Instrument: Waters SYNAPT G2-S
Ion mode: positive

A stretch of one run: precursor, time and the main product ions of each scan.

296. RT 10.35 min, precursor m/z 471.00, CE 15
mass	58.9415	61.9900	73.0558	90.9702	117.9722	124.9915	158.0681	183.0552	216.0744	275.8558	289.9803	301.7922	309.2031	332.1402	335.9733	391.8931	396.8089	413.8721	414.6592	423.3978	445.6533	453.0168
intensity	0.79	0.90	0.79	0.82	0.74	0.79	0.62	0.92	0.72	0.79	0.85	0.74	1.00	0.62	0.85	0.77	0.72	0.79	0.79	0.61	0.77	0.62

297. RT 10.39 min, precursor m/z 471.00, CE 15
mass	86.0402	92.9721	93.8932	103.9593	123.0860	128.1639	130.0417	132.9039	175.2017	185.1830	191.0948	197.9412	235.7449	316.3760	316.8190	317.2353	320.3689	338.1894	349.0256	392.4283	418.8284	419.3783
intensity	0.97	0.91	0.73	0.74	0.94	0.82	0.88	0.91	0.88	0.85	0.91	0.73	0.91	0.88	0.79	1.00	0.79	0.88	1.00	0.70	0.88	0.91

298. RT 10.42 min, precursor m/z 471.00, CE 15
mass	86.9218	105.9869	148.9078	209.0084	239.8334	257.2301	288.8954	292.9539	295.2929	305.2187	319.7341	327.7863	330.3490	350.3640	353.2520	364.8763	394.1952	418.7813	419.9769	436.4145	441.3842	463.0373
intensity	0.52	0.47	0.50	1.00	0.52	0.38	0.48	0.52	0.50	0.52	0.38	0.48	0.53	0.50	0.60	0.53	0.48	0.38	0.50	0.48	0.43	0.55

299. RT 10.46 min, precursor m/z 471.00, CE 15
mass	54.9968	62.0389	64.9873	71.0461	72.0410	79.9555	139.0439	147.1326	165.8201	175.0948	188.0650	253.8158	275.1074	278.8860	292.9915	304.1462	335.4035	339.7983	377.8617	384.9259	397.3848	428.1401
intensity	0.76	0.84	0.76	0.63	0.79	0.87	1.00	0.76	0.79	0.84	0.74	0.79	0.89	0.76	0.76	0.68	0.89	0.79	0.76	0.67	0.76	0.71

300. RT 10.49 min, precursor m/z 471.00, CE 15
mass	61.9810	65.9602	69.9288	73.9270	94.8699	106.9866	172.0011	174.8191	217.9362	240.7343	271.0478	305.1379	316.8288	335.4177	336.2349	352.2914	370.1638	382.3669	411.8616	425.8979	430.2343	439.5239
intensity	0.91	0.88	0.91	0.94	0.94	1.00	0.97	1.00	0.70	0.91	0.72	0.75	0.94	0.91	0.88	0.97	0.75	0.72	0.91	0.88	0.72	0.88

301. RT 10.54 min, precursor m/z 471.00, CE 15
mass	53.0241	58.0707	88.0223	134.0329	134.1717	135.1126	149.0326	152.0269	155.1244	210.1642	245.3040	257.2584	286.1247	287.0183	299.9741	304.1565	331.1723	362.9017	364.9136	370.3095	443.0504	448.7217
intensity	0.69	0.71	0.69	0.51	0.52	0.79	1.00	0.57	0.50	0.52	0.71	0.79	0.86	0.81	0.55	0.71	0.74	0.81	0.60	0.52	0.64	0.57

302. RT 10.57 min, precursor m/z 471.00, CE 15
mass	51.0409	70.0748	71.9105	93.0723	126.8410	175.8051	218.1435	233.2645	252.0465	274.0927	284.1528	294.7775	297.8200	332.1263	345.4209	369.1718	379.2204	411.1641	413.8888	452.0567	454.1498	456.1898
intensity	0.59	0.82	0.90	0.86	0.89	0.83	0.86	0.63	0.60	0.60	0.60	1.00	0.63	0.60	0.66	0.74	0.86	0.89	0.66	0.86	0.69	0.86

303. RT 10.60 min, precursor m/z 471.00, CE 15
mass	65.0107	65.0706	79.8991	82.0602	101.1117	105.0707	108.9438	115.0774	127.8709	139.1083	143.0443	157.0232	163.0765	227.1374	251.1556	280.1282	344.9107	356.3994	363.9787	395.1336	414.1871	450.7518
intensity	0.45	0.48	0.37	0.48	0.46	0.40	0.43	0.48	0.46	0.40	0.77	0.57	0.51	0.42	0.38	0.35	0.48	0.46	1.00	0.46	0.48	0.46

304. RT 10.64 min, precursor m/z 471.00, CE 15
mass	59.0763	69.0869	83.9746	105.0690	138.8679	175.0997	178.9720	211.0456	227.1973	258.3200	294.7972	309.1404	351.0457	351.6813	390.0107	401.8718	414.7835	430.4931	443.7843	445.8954	449.2069	450.2950
intensity	0.78	0.91	0.91	0.88	0.85	1.00	0.88	0.68	0.85	0.82	0.71	0.76	0.65	0.85	0.88	0.68	0.85	0.68	0.68	0.72	0.82	0.88

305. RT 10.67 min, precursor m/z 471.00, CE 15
mass	102.9974	116.8756	133.1647	147.1282	154.1237	216.1889	233.8946	234.2140	263.8264	270.7761	271.9716	276.2127	277.0829	290.1897	306.9606	372.8350	397.0085	413.9609	413.9985	435.0920	448.0434	468.3833
intensity	0.44	0.69	0.67	0.42	0.67	0.42	0.56	0.69	0.67	0.42	0.64	0.51	0.51	0.64	0.56	0.67	0.64	0.44	0.67	0.42	1.00	0.51

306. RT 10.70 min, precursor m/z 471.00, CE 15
mass	62.9433	63.0917	75.9686	76.9736	79.0090	97.9243	122.8720	138.1666	157.1507	171.9662	190.8356	206.2000	225.0483	291.0046	299.9302	311.1494	338.7858	346.1341	348.0789	429.0562	444.4452	444.4798
intensity	0.59	0.91	0.78	0.97	0.62	0.91	0.88	0.82	0.71	0.88	0.74	0.71	0.65	0.74	0.88	0.76	0.91	0.88	0.88	0.72	0.62	1.00

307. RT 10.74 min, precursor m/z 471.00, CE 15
mass	80.9174	89.1165	128.1669	131.8607	132.1652	143.0951	178.1028	188.1171	203.2082	206.8433	210.8774	220.0956	281.1598	283.1722	284.6976	324.3663	331.0717	332.1787	336.2900	351.2459	362.8324	421.3853
intensity	0.77	0.75	0.48	0.48	0.48	0.58	0.48	0.73	0.60	0.50	0.51	0.48	0.48	1.00	0.81	0.48	0.58	0.48	0.75	0.70	0.60	0.52

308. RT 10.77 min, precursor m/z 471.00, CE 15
mass	77.0083	82.0892	100.0012	160.0466	167.1030	169.0514	180.8905	215.8353	224.8404	233.0908	262.8718	287.6924	336.2476	346.0870	347.2273	350.9264	368.0917	393.7416	404.7414	423.9314	444.9847	453.2276
intensity	1.00	0.69	0.66	0.66	0.69	0.72	0.73	0.79	0.69	0.76	0.86	0.83	0.76	0.76	0.97	1.00	0.79	0.79	0.79	0.69	0.69	0.93

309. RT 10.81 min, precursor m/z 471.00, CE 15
mass	75.0881	152.1250	182.9808	199.0750	214.2145	239.1591	266.0766	266.1982	287.7875	303.3710	332.1456	336.0406	338.7882	373.9362	381.2955	382.1328	411.7669	414.4393	417.3872	425.8130	426.4134	453.3304
intensity	0.83	0.61	0.55	0.97	0.79	0.55	0.76	0.76	0.76	0.76	0.58	0.61	0.73	0.55	0.63	1.00	0.58	0.63	0.82	0.92	0.55	0.58

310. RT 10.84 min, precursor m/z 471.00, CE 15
mass	54.0522	76.0867	104.0366	105.1067	107.9810	129.0708	142.8166	147.8655	168.0605	189.9489	234.0426	269.8835	290.1778	292.0285	301.9554	320.1698	338.3473	353.1273	358.1276	430.7783	452.9599	459.0440
intensity	0.77	0.54	0.51	0.94	0.59	1.00	0.64	0.54	0.67	0.54	0.74	0.74	0.85	0.56	0.79	0.74	0.51	0.62	0.54	0.69	0.79	0.54

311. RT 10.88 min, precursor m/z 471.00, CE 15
mass	65.0170	65.0865	103.0515	115.8989	167.1744	174.8678	184.0074	209.1713	280.8937	291.7636	307.9201	311.0838	343.1221	343.7095	365.0722	386.8523	387.8573	399.7125	401.8067	422.8338	442.9189	462.9936
intensity	0.66	0.43	0.60	0.66	0.45	0.51	0.47	0.62	0.62	0.70	0.62	1.00	0.47	0.55	0.51	0.62	0.45	0.62	0.62	0.51	0.64	0.70

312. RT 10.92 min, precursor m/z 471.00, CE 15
mass	58.9152	68.9489	78.9700	120.0839	138.9618	139.9538	166.9998	173.8145	215.8381	222.2762	249.0506	249.2903	276.0122	276.8750	296.7774	331.2997	346.1027	347.0111	371.2193	423.3691	423.7976	438.0766
intensity	0.82	0.88	0.97	1.00	0.91	0.96	0.68	0.82	0.88	0.85	0.94	0.88	0.88	0.80	0.80	0.85	0.88	0.71	0.74	0.82	0.88	0.82

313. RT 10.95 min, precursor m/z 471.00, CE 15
mass	164.9809	171.0143	175.8002	178.9990	199.1752	205.8768	211.8341	213.7632	239.8757	240.9470	246.7638	262.7777	271.1846	284.2926	330.8080	331.6717	346.3586	369.2505	417.1817	426.1038	447.2083	457.2592
intensity	0.59	0.48	0.48	0.45	0.64	1.00	0.45	0.68	0.52	0.55	0.70	0.48	0.52	0.66	0.48	0.66	0.68	0.55	0.66	0.68	0.48	0.68

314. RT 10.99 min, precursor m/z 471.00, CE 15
mass	64.0022	93.8950	95.0872	174.8082	189.7729	222.1176	229.9612	234.0153	250.0043	269.1909	278.2155	284.9926	287.1661	314.2729	329.1708	333.3222	353.7941	389.3318	414.0127	415.6767	441.2138	447.9722
intensity	0.32	0.47	0.32	0.51	0.32	0.54	0.51	1.00	0.49	0.54	0.37	0.32	0.47	0.32	0.34	0.34	0.44	0.32	0.49	0.46	0.58	0.34

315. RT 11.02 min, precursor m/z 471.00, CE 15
mass	62.9817	75.0405	120.0988	126.0994	130.1555	131.0058	181.1180	236.2104	273.2184	295.1432	296.8058	300.7179	331.8239	346.9758	401.9021	409.0702	411.1639	418.3185	430.1517	439.0933	453.1948	453.3211
intensity	0.57	0.46	0.48	0.41	0.61	0.41	0.43	0.48	0.46	0.41	0.78	0.50	0.67	0.74	0.63	0.43	0.43	0.61	0.43	0.43	0.54	1.00

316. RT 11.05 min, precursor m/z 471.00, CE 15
mass	74.0343	100.9290	105.9670	112.8990	128.0781	130.8376	137.0987	144.9646	188.1511	188.9940	189.8289	193.1549	211.8977	224.0516	240.2993	265.1086	299.9529	311.7996	340.3386	354.7717	404.8374	453.3539
intensity	0.64	0.58	0.61	0.94	0.71	0.94	0.65	0.71	0.74	0.61	0.58	0.61	0.61	0.74	0.90	0.90	0.68	1.00	0.68	0.68	0.61	0.71

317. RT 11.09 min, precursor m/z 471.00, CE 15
mass	55.9441	63.9141	74.9966	77.8802	107.9856	114.8998	131.9984	156.1476	185.1209	220.2656	230.1159	239.1160	309.0131	336.8722	355.1813	381.2918	390.9020	422.7553	422.8271	429.9327	437.7253	443.1485
intensity	0.56	0.97	0.97	0.97	0.62	0.69	0.59	0.56	0.56	0.59	0.88	0.66	0.72	0.56	0.59	0.59	0.56	0.77	0.56	0.62	0.72	1.00

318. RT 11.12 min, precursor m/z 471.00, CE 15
mass	61.0615	64.0825	70.9491	72.0993	76.0490	133.1534	139.1678	147.9985	220.8796	225.8692	313.0027	314.6792	325.1773	325.9732	332.7575	348.9768	375.1265	381.2951	413.1472	422.1197	431.2205	446.9552
intensity	0.35	0.41	0.40	0.58	0.38	0.38	0.60	0.40	0.37	0.37	0.38	0.40	0.42	0.45	0.58	0.37	0.44	1.00	0.58	0.38	0.40	0.58

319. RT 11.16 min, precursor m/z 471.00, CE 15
mass	57.9076	69.0798	120.1146	135.8699	140.8775	141.0445	162.0618	173.1186	175.8219	178.2120	203.0213	211.1279	322.1502	325.1351	327.7496	339.3614	352.3864	371.7973	411.3722	424.7981	437.4192	468.7433
intensity	0.83	0.89	0.73	0.89	0.58	0.58	0.81	0.72	0.86	0.81	0.72	0.58	0.64	0.81	0.83	0.83	0.89	0.56	0.64	0.86	0.75	1.00

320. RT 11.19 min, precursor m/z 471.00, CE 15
mass	97.9242	101.9972	117.9316	120.9034	122.9007	126.1032	128.8818	134.0876	134.8596	155.1419	169.0855	169.9932	226.2446	248.9575	252.7795	298.7358	302.0211	340.4180	365.8659	394.8280	411.2126	412.2681
intensity	0.77	0.93	0.85	0.82	0.82	0.82	0.82	0.63	1.00	0.63	0.68	0.79	0.79	0.96	0.82	0.77	0.77	0.85	0.79	0.85	0.66	0.68

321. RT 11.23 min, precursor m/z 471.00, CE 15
mass	75.9320	96.0652	169.1220	173.9578	219.9737	230.2121	245.2097	248.1273	299.7922	301.2222	313.0614	325.6563	339.6987	351.6690	357.0218	367.1996	388.1562	389.2144	405.4202	433.7634	444.6894	453.3263
intensity	1.00	0.94	0.65	0.94	0.77	0.65	0.97	0.74	0.94	0.77	0.65	0.68	0.66	0.77	0.71	0.97	0.87	0.77	0.97	0.94	0.77	0.90

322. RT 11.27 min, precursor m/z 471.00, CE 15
mass	61.0523	68.9352	73.0953	104.9459	106.1354	126.9847	138.9589	161.0901	201.2312	211.0823	223.9733	301.9643	306.1582	310.8047	321.2078	398.3271	398.9894	400.7944	409.3163	453.7822	455.1768	462.2682
intensity	0.56	0.56	0.83	0.56	0.86	0.59	0.89	0.68	1.00	0.77	0.61	0.89	0.62	0.86	0.92	0.83	0.62	0.74	0.75	0.80	0.86	0.62

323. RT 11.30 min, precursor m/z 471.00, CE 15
mass	60.9717	65.9054	72.0146	76.9148	104.9861	106.8690	149.8308	149.8546	150.8141	161.1796	161.9508	214.8503	231.0933	270.8171	300.9024	338.2576	339.2248	349.1637	351.8044	368.1740	448.9346	453.3268
intensity	0.76	0.54	0.95	0.51	0.78	0.68	0.59	0.51	0.53	0.51	0.78	0.51	0.81	0.54	0.54	0.57	0.76	0.65	0.78	0.76	0.54	1.00

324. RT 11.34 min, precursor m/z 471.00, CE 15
mass	85.9486	93.9888	102.9295	177.0776	206.9197	223.1017	226.1271	232.0381	247.8895	264.9543	278.1578	285.0416	313.8912	318.3261	336.2501	359.1979	375.0846	387.8489	419.0051	424.1499	426.0782	460.3459
intensity	0.35	0.51	0.53	1.00	0.33	0.46	0.45	0.34	0.33	0.58	0.53	0.75	0.51	0.35	0.33	0.51	0.39	0.37	0.33	0.56	0.49	0.37

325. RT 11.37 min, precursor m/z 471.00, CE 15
mass	84.0255	84.0830	84.1172	117.9407	131.0065	131.8798	141.9743	167.9366	173.1096	181.1492	197.0478	240.7507	289.8005	310.2518	311.0724	316.1268	335.0388	340.7210	381.2916	411.3955	453.3271	468.7882
intensity	0.43	0.36	0.34	0.38	0.36	0.34	0.59	0.34	0.34	0.38	0.59	0.34	0.48	0.54	0.38	0.48	0.57	0.34	0.73	0.36	1.00	0.53
